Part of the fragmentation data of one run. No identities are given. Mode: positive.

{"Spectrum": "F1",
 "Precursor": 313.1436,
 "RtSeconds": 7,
 "mz_array": [65.0494, 91.0547, 118.0843, 119.0888, 121.0293, 149.0231, 184.1022, 198.1062, 205.0877, 295.2164, 313.1411],
 "intensity_array": [26, 847, 64, 226, 47, 999, 58, 60, 297, 100, 527]}

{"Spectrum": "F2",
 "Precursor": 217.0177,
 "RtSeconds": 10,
 "mz_array": [54.9860, 55.0551, 56.9662, 57.9364, 59.0655, 71.9568, 74.9299, 83.0518, 98.9768, 111.0436, 115.9638, 116.9843, 139.0046, 139.0237, 155.0678, 157.0170, 158.0132, 173.0802, 175.0317, 175.9849, 199.0289, 199.1039, 200.0926, 201.1390, 217.0188],
 "intensity_array": [12, 24, 12, 6, 12, 30, 14, 60, 197, 73, 21, 9, 9, 14, 89, 35, 75, 130, 42, 95, 22, 22, 17, 22, 999]}

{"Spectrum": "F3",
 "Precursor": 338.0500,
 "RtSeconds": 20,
 "mz_array": [71.0341, 73.0307, 88.0587, 90.0560, 105.0832, 141.0607, 177.0324, 179.0294, 194.0573, 196.0539, 230.0314, 232.0298, 283.0338, 285.0311],
 "intensity_array": [169, 40, 182, 40, 39, 28, 999, 970, 22, 22, 41, 94, 28, 143]}

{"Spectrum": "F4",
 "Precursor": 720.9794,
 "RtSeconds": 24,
 "mz_array": [112.8945, 114.8931, 218.9406, 270.8268, 276.9019, 278.9000, 286.7996, 292.8744, 294.8731, 300.9489, 307.0074, 316.9142, 376.8735, 442.7341, 442.9108, 456.8850, 458.8665, 458.8863, 474.8459, 524.7439, 524.9081, 538.8831, 540.7189, 540.8801, 556.8526, 622.7100, 622.8864, 638.8572],
 "intensity_array": [240, 213, 192, 179, 197, 440, 152, 537, 999, 252, 134, 140, 142, 186, 322, 158, 144, 225, 172, 240, 155, 242, 209, 785, 694, 289, 283, 143]}

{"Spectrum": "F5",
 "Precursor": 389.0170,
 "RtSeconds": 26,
 "mz_array": [291.0409, 307.0135, 389.0158],
 "intensity_array": [115, 999, 174]}

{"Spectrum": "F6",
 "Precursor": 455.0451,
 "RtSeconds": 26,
 "mz_array": [136.9400, 275.0638, 291.0378, 296.8729, 372.9700, 373.0421, 455.0423],
 "intensity_array": [56, 117, 999, 54, 35, 192, 594]}

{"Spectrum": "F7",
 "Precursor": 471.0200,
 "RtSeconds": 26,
 "mz_array": [291.0403, 307.0124, 389.0191, 389.0629, 471.0165],
 "intensity_array": [109, 999, 77, 24, 309]}

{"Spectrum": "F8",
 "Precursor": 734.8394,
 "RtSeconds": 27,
 "mz_array": [112.8948, 136.9399, 218.9460, 234.9098, 234.9178, 276.8983, 284.9709, 292.8740, 300.9456, 307.0043, 308.8530, 316.9201, 332.8896, 398.9249, 440.9045, 456.8787, 471.0139, 472.8542, 472.8783, 473.0107, 480.9298, 538.8795, 554.8598, 570.9905, 578.9037, 636.8673, 652.8298, 734.8365],
 "intensity_array": [146, 190, 128, 57, 57, 83, 70, 666, 115, 131, 175, 293, 60, 108, 183, 407, 72, 387, 69, 54, 54, 308, 619, 79, 209, 464, 106, 999]}

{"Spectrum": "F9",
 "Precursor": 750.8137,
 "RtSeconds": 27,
 "mz_array": [112.8943, 136.9409, 218.9426, 234.9165, 276.8976, 292.8752, 294.8699, 300.9548, 307.0186, 308.8493, 316.9172, 332.8999, 391.0307, 398.9326, 456.8772, 472.8585, 473.0238, 480.9324, 488.8236, 496.9117, 554.8587, 562.9506, 570.8339, 578.8990, 578.9263, 652.8283, 652.8821, 750.8073],
 "intensity_array": [163, 114, 97, 148, 46, 779, 71, 35, 88, 181, 159, 88, 54, 41, 169, 467, 45, 158, 61, 31, 298, 49, 582, 66, 33, 334, 53, 999]}

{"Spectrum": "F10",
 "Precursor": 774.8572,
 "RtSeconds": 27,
 "mz_array": [136.9388, 218.9408, 234.9160, 300.9434, 316.9192, 332.8966, 398.9226, 414.8972, 480.9256, 496.8975, 512.8736, 578.9050, 594.8773, 594.9343, 596.2776, 610.8452, 676.8793, 725.4290, 774.8572],
 "intensity_array": [115, 198, 174, 189, 710, 184, 217, 175, 290, 516, 124, 442, 636, 16, 16, 129, 316, 29, 999]}

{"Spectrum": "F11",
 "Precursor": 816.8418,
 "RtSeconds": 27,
 "mz_array": [112.8969, 218.9435, 234.9150, 276.9046, 292.8781, 300.9455, 308.8485, 316.9218, 374.8831, 414.8990, 416.8986, 440.9192, 456.8771, 472.8613, 480.9313, 482.9250, 496.8912, 538.8929, 554.8566, 578.9186, 594.8913, 636.8672, 652.8514, 652.8658, 718.8546, 718.8856, 719.0407, 816.8398],
 "intensity_array": [100, 71, 81, 159, 391, 262, 92, 202, 139, 117, 117, 100, 324, 281, 246, 63, 64, 410, 241, 69, 70, 241, 122, 98, 154, 128, 231, 999]}

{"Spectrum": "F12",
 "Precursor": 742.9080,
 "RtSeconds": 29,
 "mz_array": [112.8977, 136.9438, 218.9401, 234.9206, 284.9692, 292.8769, 300.9471, 316.9160, 398.9145, 398.9315, 448.8085, 464.9474, 464.9750, 465.0109, 480.9347, 562.9241, 562.9484, 578.9069, 584.8651, 644.9295, 742.9078],
 "intensity_array": [51, 85, 107, 161, 136, 166, 718, 201, 97, 32, 103, 348, 52, 104, 566, 678, 96, 421, 78, 164, 999]}

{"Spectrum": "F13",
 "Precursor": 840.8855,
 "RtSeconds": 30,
 "mz_array": [136.9404, 218.9439, 300.9409, 300.9474, 316.9271, 398.9048, 398.9321, 425.1343, 426.1356, 426.1631, 453.1768, 454.1735, 454.1970, 455.1643, 455.1981, 464.9485, 480.9324, 496.9022, 496.9108, 546.9631, 562.9195, 562.9436, 578.8292, 578.9005, 660.9053, 742.9249, 791.4632, 791.9958],
 "intensity_array": [246, 230, 77, 280, 197, 177, 66, 611, 520, 137, 998, 999, 189, 142, 95, 191, 539, 198, 99, 207, 361, 158, 213, 534, 826, 423, 281, 187]}

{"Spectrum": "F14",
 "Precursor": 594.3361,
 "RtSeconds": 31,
 "mz_array": [425.1363, 577.1242, 592.4753, 594.3391],
 "intensity_array": [20, 15, 77, 999]}

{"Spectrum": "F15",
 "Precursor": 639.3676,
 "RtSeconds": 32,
 "mz_array": [376.9259, 392.9028, 409.1658, 425.1355, 426.1382, 445.2145, 540.9271, 579.0211, 639.3691],
 "intensity_array": [15, 6, 10, 158, 31, 10, 9, 7, 999]}

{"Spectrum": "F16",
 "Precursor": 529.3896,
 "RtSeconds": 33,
 "mz_array": [89.0577, 133.0842, 189.1513, 453.1756, 454.1661, 469.2066, 512.3634, 520.8817],
 "intensity_array": [119, 218, 87, 537, 672, 410, 999, 144]}

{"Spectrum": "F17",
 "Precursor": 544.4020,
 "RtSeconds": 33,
 "mz_array": [59.0516, 89.0630, 101.0985, 115.1147, 130.0984, 130.1556, 131.1057, 133.0855, 145.1214, 147.1081, 159.1426, 191.1246, 203.1656, 217.1871, 291.2065, 410.1656, 438.1928, 455.3444, 491.3835, 509.3815, 527.3904, 527.4150, 535.8705, 544.3992],
 "intensity_array": [21, 29, 7, 7, 30, 19, 13, 10, 54, 8, 39, 15, 40, 7, 11, 10, 72, 14, 7, 11, 146, 27, 61, 999]}

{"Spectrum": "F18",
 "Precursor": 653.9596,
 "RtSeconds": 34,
 "mz_array": [59.0560, 89.0636, 101.0942, 103.0791, 133.0857, 145.1241, 147.1002, 159.1348, 177.1121, 189.1516, 191.1295, 425.1235, 425.1394, 426.1394, 427.1269, 437.1826, 437.1960, 453.1654, 645.4492, 653.9638],
 "intensity_array": [7, 17, 6, 6, 33, 14, 7, 11, 20, 32, 8, 12, 49, 10, 6, 21, 19, 25, 71, 999]}

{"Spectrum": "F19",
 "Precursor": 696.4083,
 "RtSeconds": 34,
 "mz_array": [119.0857, 135.0849, 396.2136, 409.1687, 415.2140, 415.2285, 425.1444, 426.1313, 426.1503, 437.1989, 438.2119, 453.1630, 454.1693, 696.4117],
 "intensity_array": [13, 22, 9, 28, 67, 16, 38, 17, 49, 14, 37, 206, 167, 999]}

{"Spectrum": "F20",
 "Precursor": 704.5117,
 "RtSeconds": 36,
 "mz_array": [59.0508, 87.0776, 119.0867, 145.1251, 159.1393, 189.1423, 189.1639, 203.1597, 235.1531, 261.2122, 289.1263, 290.1759, 291.2185, 415.2122, 416.2101, 432.2368, 437.1944, 438.1818, 438.1975, 453.1662, 454.1725, 455.1803, 456.1594, 553.3658, 687.4928, 695.9650, 704.5099],
 "intensity_array": [7, 6, 13, 7, 22, 11, 7, 12, 10, 9, 10, 8, 14, 94, 11, 53, 63, 6, 46, 111, 139, 6, 16, 9, 51, 20, 999]}

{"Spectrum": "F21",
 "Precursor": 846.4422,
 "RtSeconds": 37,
 "mz_array": [119.0867, 135.0814, 281.1393, 415.2110, 432.2380, 846.4407],
 "intensity_array": [114, 32, 74, 999, 401, 153]}

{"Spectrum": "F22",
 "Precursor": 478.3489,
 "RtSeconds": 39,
 "mz_array": [89.0613, 103.0766, 119.0824, 131.1126, 143.1108, 145.1185, 147.0949, 159.1371, 161.1195, 173.1533, 189.1450, 191.1263, 203.1632, 469.8365, 478.3448],
 "intensity_array": [85, 57, 46, 64, 67, 34, 101, 53, 53, 37, 115, 39, 60, 839, 999]}

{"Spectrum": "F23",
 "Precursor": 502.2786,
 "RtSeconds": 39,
 "mz_array": [88.0768, 111.0418, 119.0831, 135.0821, 415.2099, 502.2774],
 "intensity_array": [261, 16, 100, 61, 296, 999]}

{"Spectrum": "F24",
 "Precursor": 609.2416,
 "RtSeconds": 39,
 "mz_array": [116.9674, 195.0353, 415.2007, 609.2369],
 "intensity_array": [80, 999, 31, 383]}

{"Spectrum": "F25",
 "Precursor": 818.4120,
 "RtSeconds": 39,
 "mz_array": [119.0861, 281.1394, 387.1802, 404.2051, 415.2098, 432.2371, 818.4128],
 "intensity_array": [99, 54, 169, 96, 999, 463, 150]}

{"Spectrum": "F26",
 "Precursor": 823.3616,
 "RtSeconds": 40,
 "mz_array": [409.1601, 416.2205, 437.1914, 453.1669, 823.3658],
 "intensity_array": [106, 20, 999, 114, 250]}

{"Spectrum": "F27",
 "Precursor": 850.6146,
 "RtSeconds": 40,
 "mz_array": [101.0974, 119.0842, 120.0889, 131.1035, 133.0874, 135.0798, 147.1045, 159.1386, 203.1628, 283.1463, 291.2183, 415.2091, 416.2125, 417.2152, 418.2201, 418.2556, 419.2265, 432.2316, 433.2404, 434.2432, 435.2428, 436.1935, 436.2512, 436.3104, 437.1815, 437.2014, 833.5802, 850.6024],
 "intensity_array": [6, 27, 21, 8, 8, 10, 6, 8, 15, 8, 6, 66, 101, 135, 116, 9, 61, 32, 56, 77, 63, 19, 23, 7, 7, 6, 18, 999]}

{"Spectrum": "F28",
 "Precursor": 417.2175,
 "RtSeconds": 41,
 "mz_array": [91.0554, 107.0841, 119.0855, 120.0890, 121.0922, 135.0803, 136.0839, 297.1225, 417.2173],
 "intensity_array": [19, 18, 833, 574, 137, 48, 40, 17, 999]}

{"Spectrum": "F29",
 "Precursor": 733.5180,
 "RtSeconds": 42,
 "mz_array": [318.2885, 318.2984, 319.1848, 415.2087, 416.2044, 432.2346, 432.2552, 433.2539, 437.1947, 438.2012, 439.2062, 453.1662, 454.1599, 455.1824, 673.3075, 733.5262],
 "intensity_array": [30, 53, 49, 103, 32, 24, 24, 51, 272, 41, 33, 999, 28, 25, 41, 457]}

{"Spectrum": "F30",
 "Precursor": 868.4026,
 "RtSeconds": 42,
 "mz_array": [453.1667, 454.1711],
 "intensity_array": [999, 944]}

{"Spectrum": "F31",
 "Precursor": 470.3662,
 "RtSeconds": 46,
 "mz_array": [59.0520, 87.0811, 89.0625, 101.0961, 103.0782, 115.1113, 145.1218, 147.1024, 159.1379, 161.1138, 173.1464, 173.1555, 203.1637, 205.1460, 217.1792, 261.2070, 275.2298, 311.2382, 319.2542, 321.2178, 339.2277, 395.3019, 400.9824, 410.1716, 435.3162, 453.3448, 461.8435, 470.3665],
 "intensity_array": [48, 15, 23, 24, 54, 65, 33, 25, 113, 19, 13, 41, 43, 26, 70, 15, 15, 12, 24, 16, 17, 13, 20, 18, 28, 443, 15, 999]}

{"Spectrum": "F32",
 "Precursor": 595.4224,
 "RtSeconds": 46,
 "mz_array": [59.0522, 89.0586, 119.0902, 133.0841, 145.1238, 159.1406, 177.1130, 189.1429, 235.1590, 249.1645, 357.0463, 415.2091, 437.1883, 453.1677, 491.1240, 535.1584, 578.1301, 578.1425, 586.9118, 595.4223],
 "intensity_array": [40, 71, 24, 23, 27, 25, 20, 40, 23, 23, 21, 79, 69, 121, 49, 899, 40, 106, 160, 999]}

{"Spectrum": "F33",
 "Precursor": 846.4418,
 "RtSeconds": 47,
 "mz_array": [119.0856, 135.0802, 281.1381, 415.2104, 432.2369, 846.4405],
 "intensity_array": [92, 24, 59, 999, 321, 110]}

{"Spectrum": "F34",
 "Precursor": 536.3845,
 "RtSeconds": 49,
 "mz_array": [89.0590, 101.0976, 117.0922, 122.0789, 133.0884, 145.1214, 147.1003, 159.1410, 177.1112, 184.0752, 281.0464, 281.0530, 307.2166, 395.1043, 438.1977, 451.1766, 453.1696, 454.1711, 463.1501, 475.3005, 476.1547, 495.3504, 519.1469, 519.2159, 519.2464, 527.8785, 536.3902],
 "intensity_array": [27, 36, 22, 34, 44, 19, 19, 107, 27, 28, 26, 39, 18, 20, 75, 54, 109, 877, 22, 34, 280, 34, 35, 245, 69, 388, 999]}

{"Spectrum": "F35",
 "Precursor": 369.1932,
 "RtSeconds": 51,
 "mz_array": [83.0505, 175.0145, 227.0502, 257.0567, 313.1202, 352.2731],
 "intensity_array": [115, 37, 39, 109, 999, 29]}

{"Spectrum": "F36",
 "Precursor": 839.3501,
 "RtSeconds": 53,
 "mz_array": [423.1576, 424.1595, 425.1472, 453.1651, 454.1686, 455.1660, 839.3531],
 "intensity_array": [45, 40, 679, 999, 79, 103, 196]}

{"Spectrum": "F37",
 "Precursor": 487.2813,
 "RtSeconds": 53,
 "mz_array": [59.0648, 119.0836, 487.2836],
 "intensity_array": [175, 16, 999]}

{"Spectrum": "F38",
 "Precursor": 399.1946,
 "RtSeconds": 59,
 "mz_array": [83.0507, 119.0853, 129.0683, 175.0126, 227.0451, 235.1468, 283.1089, 287.0667, 299.1616, 321.2162, 338.9652, 343.1294, 399.1913],
 "intensity_array": [43, 140, 25, 41, 89, 63, 52, 193, 43, 33, 56, 999, 649]}

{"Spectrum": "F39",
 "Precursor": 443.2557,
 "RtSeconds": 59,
 "mz_array": [59.0624, 119.0868, 120.0868, 129.0581, 133.0664, 135.0803, 147.1140, 162.1100, 263.1287, 264.1310, 323.2247, 389.3417, 397.1960, 398.2043, 443.2586],
 "intensity_array": [447, 148, 54, 12, 12, 28, 16, 13, 33, 32, 12, 47, 27, 181, 999]}

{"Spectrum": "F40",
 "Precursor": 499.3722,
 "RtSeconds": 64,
 "mz_array": [59.0502, 59.0620, 89.0613, 100.1156, 101.1009, 115.1102, 145.1270, 177.1063, 203.1653, 271.6963, 284.1834, 314.7424, 490.8497, 490.8770],
 "intensity_array": [166, 231, 207, 132, 132, 141, 106, 58, 125, 145, 222, 311, 999, 340]}

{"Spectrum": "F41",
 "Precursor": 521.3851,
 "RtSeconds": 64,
 "mz_array": [59.0490, 86.0982, 101.0973, 133.0932, 145.1229, 145.1389, 159.1370, 217.0997, 219.1601, 235.1156, 249.1650, 504.2364, 512.8684, 521.3860],
 "intensity_array": [31, 30, 32, 19, 58, 19, 41, 24, 72, 25, 25, 745, 267, 999]}

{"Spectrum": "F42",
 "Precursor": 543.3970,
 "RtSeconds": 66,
 "mz_array": [59.0510, 59.0590, 86.0979, 103.0778, 104.1077, 105.1113, 115.1103, 133.0838, 159.1374, 173.1522, 184.0726, 185.0734, 191.1227, 217.1781, 230.2397, 235.1655, 423.1409, 437.1991, 469.1056, 470.1190, 483.1711, 487.1010, 525.3124, 526.1708, 526.4003, 526.4201, 534.8864],
 "intensity_array": [46, 45, 64, 49, 211, 81, 53, 76, 86, 55, 999, 247, 44, 46, 48, 46, 52, 153, 55, 74, 50, 75, 439, 84, 90, 69, 373]}

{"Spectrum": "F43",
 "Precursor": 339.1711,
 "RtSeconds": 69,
 "mz_array": [57.0736, 98.9781, 116.0665, 119.0835, 128.0678, 129.0675, 158.9964, 177.0041, 219.0144, 227.0483, 256.9592, 278.9350, 279.0175, 279.0682, 283.1054, 283.1189, 339.1698],
 "intensity_array": [39, 303, 110, 74, 116, 465, 870, 272, 151, 999, 55, 114, 114, 171, 316, 287, 830]}

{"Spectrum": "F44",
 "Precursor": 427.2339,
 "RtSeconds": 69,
 "mz_array": [59.0626, 119.0820, 284.9696, 367.2140, 427.2361],
 "intensity_array": [371, 17, 39, 29, 999]}

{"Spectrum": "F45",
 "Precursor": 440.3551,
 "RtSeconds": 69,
 "mz_array": [85.1024, 87.0431, 89.0610, 101.0602, 119.0843, 133.0853, 173.1535, 173.1715, 177.1131, 225.9601, 229.2155, 239.1552, 273.1538, 283.1741, 379.3173, 423.2404, 423.3313, 440.3549],
 "intensity_array": [21, 25, 93, 14, 15, 175, 35, 18, 73, 14, 34, 21, 22, 384, 35, 18, 487, 999]}

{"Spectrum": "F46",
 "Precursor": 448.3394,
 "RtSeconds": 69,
 "mz_array": [59.0532, 89.0637, 147.0987, 182.1923, 413.3142, 430.3282, 431.3124, 439.8252, 448.3391],
 "intensity_array": [48, 118, 76, 56, 85, 173, 326, 733, 999]}

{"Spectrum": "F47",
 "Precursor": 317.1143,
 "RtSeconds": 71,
 "mz_array": [81.0752, 81.0805, 95.0905, 98.1034, 98.9762, 105.0708, 121.1008, 136.9224, 153.1295, 236.2468, 246.2307, 256.9705, 264.2429, 274.9689, 274.9877, 282.2338, 282.2500, 285.2339, 299.2566, 300.2016, 300.2607, 317.1144],
 "intensity_array": [20, 7, 14, 22, 66, 30, 8, 43, 9, 23, 75, 153, 95, 36, 12, 37, 107, 12, 25, 89, 214, 999]}

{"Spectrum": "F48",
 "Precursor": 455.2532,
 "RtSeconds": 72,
 "mz_array": [59.0631, 103.0775, 131.1096, 319.2531, 438.2455, 446.8288, 455.2532],
 "intensity_array": [810, 30, 45, 70, 41, 229, 999]}

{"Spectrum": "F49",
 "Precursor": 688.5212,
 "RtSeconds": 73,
 "mz_array": [59.0513, 59.0594, 115.1099, 147.1019, 159.1436, 191.1286, 217.1806, 274.2711, 275.1843, 275.2171, 494.3329, 653.3057, 671.3037, 671.4923, 686.0768, 688.5220],
 "intensity_array": [7, 5, 7, 8, 20, 6, 23, 103, 11, 11, 120, 35, 35, 70, 18, 999]}

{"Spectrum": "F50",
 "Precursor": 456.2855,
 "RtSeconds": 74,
 "mz_array": [59.0632, 59.0781, 60.0644, 98.0955, 98.1053, 138.1275, 156.1380, 197.1495, 201.1611, 385.3109, 397.1988, 398.2393, 403.3300, 421.3189, 439.3423, 456.2861],
 "intensity_array": [109, 20, 24, 15, 5, 12, 197, 11, 14, 25, 15, 30, 49, 16, 27, 999]}

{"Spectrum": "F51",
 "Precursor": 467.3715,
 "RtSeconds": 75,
 "mz_array": [59.0629, 133.0872, 273.0162, 291.2289, 407.1691, 431.3584, 431.3812, 449.3506, 450.3393, 467.3704],
 "intensity_array": [52, 52, 37, 38, 182, 187, 140, 143, 48, 999]}

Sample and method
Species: Homo sapiens
Sample: clinical group: stopped therapy within 6 months due to arthralgia; time: baseline; method: positive mode; material: serum; treatment: before aromatase inhibitor therapy
Study: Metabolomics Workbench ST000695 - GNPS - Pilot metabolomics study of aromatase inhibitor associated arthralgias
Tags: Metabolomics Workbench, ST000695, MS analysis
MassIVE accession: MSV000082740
